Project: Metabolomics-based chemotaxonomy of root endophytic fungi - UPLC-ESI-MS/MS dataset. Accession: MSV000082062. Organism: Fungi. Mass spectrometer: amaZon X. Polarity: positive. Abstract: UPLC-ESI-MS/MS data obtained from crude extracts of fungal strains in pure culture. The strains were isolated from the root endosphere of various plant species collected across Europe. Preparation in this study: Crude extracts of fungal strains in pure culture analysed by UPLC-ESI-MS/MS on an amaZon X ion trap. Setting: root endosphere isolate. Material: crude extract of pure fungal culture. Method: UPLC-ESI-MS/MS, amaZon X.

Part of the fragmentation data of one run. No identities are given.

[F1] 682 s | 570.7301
mass/charge,Relative
176.9706,2
220.9933,5
232.9736,1
271.0929,3
282.3342,1
283.0222,2
308.9702,2
314.9149,2
316.0661,2
326.9764,1
333.9904,1
353.0370,1
358.1797,2
371.0328,24
371.9515,3
403.0398,1
465.2411,4
466.0988,1
489.1204,3
490.0312,1
508.7132,1
524.1793,1
550.2118,1
551.2263,1
552.2155,4
553.2971,100
554.2781,22

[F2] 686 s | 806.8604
mass/charge,Relative
244.0244,3
265.9364,11
266.9744,2
268.0161,1
284.0054,5
384.0083,100
385.0036,23
386.0168,3
402.0333,6
517.0707,1
518.2093,1
532.1155,1
545.1477,43
546.1162,8
547.0869,2
563.1933,3
645.2298,97
645.8085,1
646.2530,31
647.3165,6
728.4285,2
759.9594,2
786.4883,2
787.4363,2

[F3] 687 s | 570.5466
mass/charge,Relative
176.9898,12
197.9863,6
281.9740,46
282.9528,9
302.7099,6
313.0804,8
314.8586,7
341.9416,14
342.9927,13
347.1446,8
371.0486,52
371.9925,9
388.0813,8
454.8346,7
487.0249,10
489.0784,9
522.2395,10
526.3370,10
529.1086,9
535.3008,6
547.3571,11
550.3202,17
551.2072,15
552.1924,12
552.7247,13
553.2941,100
553.9441,9
554.3540,39

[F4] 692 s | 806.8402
mass/charge,Relative
266.0291,9
266.9399,2
283.9670,4
341.9601,2
383.9753,92
385.0013,26
386.0009,2
402.0045,7
522.1161,2
525.2290,2
527.1051,2
545.1564,29
546.1167,9
547.1463,3
623.4424,2
645.2767,100
646.2645,29
647.2438,4
771.6027,2
781.8970,2
786.3110,3
786.5875,4
787.3574,5
787.6231,2
788.2038,2
788.4834,4
789.5771,2
803.7717,2

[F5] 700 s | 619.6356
mass/charge,Relative
485.0337,1
499.2704,3
601.2585,100
602.2354,49
603.2293,12

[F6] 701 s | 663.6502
mass/charge,Relative
305.9164,4
307.9961,11
367.1901,6
372.0082,4
398.8363,4
407.1170,5
419.0227,5
423.0530,4
480.1031,3
481.2673,4
489.2961,4
495.2374,11
496.1188,7
523.3711,100
543.2961,70
544.1996,10
551.1969,44
552.1640,13
579.9594,3
583.2457,6
607.3094,34
608.2694,10
643.4218,11
644.4033,5
645.3584,12
647.0125,6
647.4338,4
653.0533,4

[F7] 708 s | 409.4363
mass/charge,Relative
123.1006,6
133.0889,3
175.0625,4
181.0480,3
197.1350,3
199.0093,7
209.0790,3
211.0252,61
212.0401,4
213.0401,4
215.0323,4
223.0543,3
225.0309,5
227.0545,5
245.0307,5
251.0789,7
252.9769,6
265.0081,6
266.9983,3
269.0358,100
270.0728,16
285.0242,10
307.0413,3
320.0519,4
321.0679,3
339.0406,4
391.0928,22
392.0722,8

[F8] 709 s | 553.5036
mass/charge,Relative
192.0486,1
256.2308,4
270.2131,2
284.9876,3
285.1736,1
327.0265,4
327.1383,1
356.8348,2
360.9347,2
362.9596,2
373.9280,1
402.8846,1
404.9674,2
406.3031,1
407.7723,2
408.2360,1
408.3988,1
418.9704,100
419.9599,25
421.0403,11
440.1818,1
463.2092,2
492.0220,2
496.1780,3
523.1030,2
525.1154,2
534.4418,3
551.3035,1

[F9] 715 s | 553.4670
mass/charge,Relative
198.9908,8
238.9839,13
267.0410,10
274.2720,10
284.9463,17
297.1850,10
313.1307,53
314.1680,12
348.0855,12
378.0453,9
384.9543,8
388.0758,12
389.1634,11
408.9807,7
419.0040,100
419.9982,19
421.1432,7
423.0568,8
429.0236,21
431.8128,8
432.4281,9
438.9774,13
440.1472,11
450.1645,7
508.1791,7
518.0709,16
534.0242,12
536.7249,7

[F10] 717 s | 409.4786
mass/charge,Relative
130.9975,5
157.0887,5
171.0388,5
197.0214,9
199.0608,9
211.0202,72
212.0227,7
215.0106,5
237.1679,5
238.9714,7
241.0364,5
244.9815,7
250.9981,15
265.1140,10
267.0275,11
269.0699,100
270.0206,8
270.2113,5
281.1182,6
283.0285,5
285.0120,8
321.0140,6
325.0722,5
337.0723,5
381.0190,10
390.0104,5
391.1486,30
392.0825,13

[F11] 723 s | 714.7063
mass/charge,Relative
310.0038,5
311.1067,3
313.1749,4
314.1918,2
366.0391,5
384.9572,2
401.1107,2
403.2352,2
433.1701,2
440.0622,3
548.2657,2
549.2486,2
549.7482,3
567.3290,3
622.3642,4
623.3618,4
624.3281,2
638.4605,2
640.4161,89
641.3664,23
666.3957,6
667.0839,2
667.3373,2
694.4934,9
695.5583,8
696.4214,100
696.8594,5
697.3809,31

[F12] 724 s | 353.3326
mass/charge,Relative
104.9960,18
125.9896,11
170.9865,4
191.9578,11
210.0526,30
225.2476,59
291.0829,10
293.0844,100
296.9173,2
297.1776,26
305.2093,20
315.0216,20
320.9265,12
321.9918,39
331.9902,19
333.0227,27
335.0533,38

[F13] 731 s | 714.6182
mass/charge,Relative
309.9911,6
313.2178,3
366.0929,2
433.1788,7
440.0694,2
481.1667,2
579.2238,2
581.2095,2
622.1151,4
622.4290,7
623.4275,7
638.4782,3
639.5182,2
640.3979,75
641.4119,18
655.1769,2
666.3303,7
667.2424,4
669.5259,2
675.4788,2
694.4836,9
694.7322,6
695.4233,10
695.6468,4
696.4041,100
696.7076,3
697.4140,19
711.5902,2

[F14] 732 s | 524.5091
mass/charge,Relative
239.9667,5
242.9273,4
313.1446,100
314.0833,13
326.0788,5
328.7722,5
331.0302,6
351.1158,5
358.0935,12
359.0598,82
360.0610,31
386.8457,9
388.2439,6
393.1013,5
421.0777,11
453.9904,5
462.2915,4
463.0338,5
477.2131,9
479.0863,12
481.0845,12
483.9134,5
487.1154,5
493.2502,5
496.3755,5
499.5545,5
505.3636,5
506.1571,7

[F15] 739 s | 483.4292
mass/charge,Relative
212.0345,7
219.9426,7
226.9396,11
228.1693,100
228.9522,11
255.0272,7
270.1883,8
273.1413,7
282.0703,9
282.9950,42
295.9483,8
300.1752,26
309.9526,10
314.0016,7
341.9682,6
354.1274,10
355.0688,19
383.1182,6
390.8674,8
407.0337,14
408.6561,11
409.0070,16
439.0079,12
445.0683,8
454.2218,9
464.1405,12
465.1876,41
466.1855,22

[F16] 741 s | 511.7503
mass/charge,Relative
227.0168,8
256.1257,23
257.0009,10
271.9704,11
283.0939,12
296.9915,21
327.0721,28
329.0390,10
365.0016,11
379.1100,41
380.0933,11
381.0569,9
395.1224,11
396.0495,10
397.0587,58
397.1633,16
398.0814,10
411.0601,15
421.1046,8
475.1238,9
477.1406,21
479.1026,20
491.2067,9
493.1853,100
493.4036,13
494.0049,11
494.2815,27
495.1899,36

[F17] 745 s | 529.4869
mass/charge,Relative
228.9615,6
286.9635,6
311.0217,5
327.0975,12
329.1158,4
360.9351,4
362.0388,3
371.1302,5
379.0996,23
380.1204,5
384.9883,5
395.0695,7
397.1010,100
398.0850,27
411.2356,4
413.0570,9
414.0248,4
421.1122,5
436.9667,5
439.0960,20
440.0672,4
454.9830,4
455.2098,5
487.4299,4
490.2465,4
509.2035,3
510.1986,12
511.3007,8

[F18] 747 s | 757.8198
mass/charge,Relative
283.1173,15
319.0991,20
320.1129,6
359.0454,3
401.1143,5
439.2101,3
445.1248,6
463.2010,6
475.1794,7
481.2197,4
499.1992,3
501.2262,100
502.1891,20
503.2822,8
529.2351,4
584.1996,3
585.3328,3
597.3597,7
599.6340,4
613.4794,22
614.4282,16
617.4342,6
719.2343,4
723.4883,3
737.5505,10
738.4719,8
739.4316,6
741.3815,5

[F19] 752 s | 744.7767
mass/charge,Relative
257.1460,6
300.9247,10
301.0721,6
311.1495,8
313.1676,7
314.0111,8
355.0225,8
461.0381,8
463.1151,100
486.0997,6
489.2751,8
530.6785,5
559.2473,5
583.3296,8
601.4289,20
640.4594,5
646.2737,5
657.4086,9
660.1251,5
668.4636,12
694.1331,6
724.0223,9
724.4135,27
724.6448,5
725.5623,18
726.5616,15
727.4140,28
739.4908,7

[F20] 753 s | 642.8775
mass/charge,Relative
220.8975,2
264.9669,3
299.1118,6
308.9851,4
311.0055,2
343.0431,9
360.1819,2
370.9564,3
394.0157,3
397.0442,2
415.0591,26
416.1047,4
493.2328,2
537.3504,3
538.0714,2
559.2018,2
577.6783,2
581.2439,2
581.4472,2
595.0803,2
597.1896,3
606.4141,2
622.5305,3
623.9749,2
624.4041,2
624.5931,2
625.3612,100
626.3973,16

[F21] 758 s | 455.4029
mass/charge,Relative
138.9280,27
155.0215,32
200.0219,31
212.9591,30
272.0844,32
282.2717,37
325.1038,27
331.1167,29
339.1404,52
365.0846,39
368.9909,43
384.9844,37
396.8030,39
397.1500,47
399.7120,32
405.2413,47
413.0005,30
431.4919,37
433.3150,51
434.2349,27
436.0879,100
436.2844,40
437.1418,40
438.1961,46
440.3351,38
450.4637,35
451.7516,39
452.4608,39

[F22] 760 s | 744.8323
mass/charge,Relative
355.0912,12
366.8657,3
461.2047,6
463.1500,100
487.1599,12
489.2214,18
571.3989,4
573.4475,4
601.4692,11
602.3610,3
602.5768,2
603.4625,4
614.4377,3
623.2003,4
626.4650,4
641.2324,5
657.5023,6
685.4128,3
695.2298,4
696.3265,3
697.0062,3
697.3633,8
699.3068,3
707.4565,3
723.8325,2
724.5400,7
725.5427,5
727.4886,4

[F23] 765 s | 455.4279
mass/charge,Relative
141.9906,18
167.0246,25
168.9208,15
172.8658,29
188.9906,17
281.0184,15
283.1024,21
303.0217,18
313.1863,60
314.1107,17
314.8976,18
315.2757,13
316.9925,40
325.0413,16
326.8033,15
344.1158,18
361.1446,19
367.0565,22
382.9285,16
394.7103,14
410.8864,34
413.0201,57
414.9287,14
423.1642,31
435.1227,25
437.1566,52
437.8637,13
438.1014,100

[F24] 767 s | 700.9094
mass/charge,Relative
445.1310,8
447.1289,6
451.1835,4
459.0975,5
467.1526,6
501.1831,5
515.0921,4
526.3358,5
527.1721,4
553.3497,5
573.0045,4
573.3011,8
586.5358,19
587.4885,9
613.3047,8
641.1228,4
641.4680,4
646.5253,5
653.4753,6
655.3778,9
663.4584,8
664.5903,14
665.5869,10
667.4786,5
680.6653,26
681.6104,21
682.6270,100
683.6708,45

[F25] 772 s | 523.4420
mass/charge,Relative
305.1532,1
365.1235,17
366.1484,5
381.1400,3
403.1231,15
404.1169,3
463.1089,100
464.1519,22
465.1711,1

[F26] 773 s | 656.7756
mass/charge,Relative
294.1810,17
319.1609,69
375.0951,64
381.2220,37
393.1681,18
399.1077,19
409.9485,57
453.1443,21
465.1701,33
467.1821,21
483.1638,24
495.1707,23
501.1664,29
511.0092,17
543.3030,25
572.0676,60
572.9955,32
592.3655,18
594.3059,17
597.1741,17
606.0151,17
609.0402,25
621.2012,19
621.5756,18
637.3906,44
638.4249,28
639.4824,100
640.2791,35

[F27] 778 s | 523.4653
mass/charge,Relative
163.1157,3
176.9645,3
257.1368,3
263.9778,3
268.0671,4
270.1602,3
283.0611,7
301.0697,7
338.9750,8
365.0804,29
366.1682,5
381.1314,4
403.0664,16
409.1643,3
411.0192,5
423.1041,3
439.0150,4
451.1338,6
459.0530,3
461.1692,3
463.1818,100
464.1420,27
465.1197,4
487.0220,3
503.1844,5
504.1550,5
505.1705,4
507.0909,3

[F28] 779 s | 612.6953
mass/charge,Relative
176.9178,7
255.1146,95
256.0616,23
283.1201,100
284.1462,22
301.0238,11
313.2698,6
327.0459,7
330.1572,7
370.9611,14
399.1948,7
407.1506,11
410.9427,9
423.0053,10
461.0799,14
463.1117,7
473.0500,7
480.1993,9
498.2545,62
499.2148,30
500.2348,22
538.2045,11
551.3363,7
583.7407,9
593.2688,22
595.0812,13
595.2601,13
601.4227,9

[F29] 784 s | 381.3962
mass/charge,Relative
133.0210,13
142.8969,77
171.0212,56
173.1153,39
184.0213,23
195.0201,43
197.0201,21
199.0104,7
213.0223,100
227.0844,24
236.9554,5
242.9887,25
249.9492,4
252.0219,42
293.9592,59
298.1153,41
305.1458,14
307.0534,38
324.2417,18
334.9902,24
342.3919,10
352.9584,15
360.2076,22
360.9278,49
362.9914,32
369.9272,16
375.2410,29
376.1157,23

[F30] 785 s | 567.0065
mass/charge,Relative
240.8678,2
249.1224,1
254.0084,2
255.0206,4
341.1813,76
342.2455,16
343.0980,1
359.1543,7
360.0986,2
386.1255,8
387.1194,100
388.0664,43
415.0245,8
415.4896,1
416.0148,3
417.0009,4
418.0398,1
433.0915,2
434.1063,1
435.1102,2
436.1577,1
489.0543,2
491.1066,3
506.7301,1
507.1449,8
508.1544,2
509.1161,4
510.0510,1
